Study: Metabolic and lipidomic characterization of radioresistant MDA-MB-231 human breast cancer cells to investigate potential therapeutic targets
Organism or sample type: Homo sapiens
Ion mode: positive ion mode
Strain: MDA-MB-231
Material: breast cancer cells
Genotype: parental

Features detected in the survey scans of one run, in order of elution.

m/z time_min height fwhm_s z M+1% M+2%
579.7 1.96 2.0e4 2 - - -
631.1 1.96 1.8e4 1 - - -
1053.9 1.96 1.7e4 2 1 85 -
791.5 1.96 1.7e4 2 - - -
744.5 1.96 1.8e4 3 - - -
533.3 1.96 1.6e4 1 - - -
625.3 1.97 1.8e4 2 - - -
705.7 1.97 1.7e4 1 - - -
1169.8 1.97 2.8e4 1 - - -
595.8 1.97 2.3e4 3 - - -
593.8 1.97 1.7e4 1 - - -
734.6 1.97 3.4e4 8 - - -
1043.8 1.97 1.6e4 1 - - -
800.3 1.97 3.5e4 3 - - -
1020.0 1.97 2.1e4 2 - - -
811.0 1.98 2.6e4 2 1 67 -
792.8 1.98 1.7e4 3 - - -
833.0 1.98 2.6e4 9 - - -
706.1 1.98 2.2e4 1 - - -
1039.4 1.98 1.8e4 3 - - -
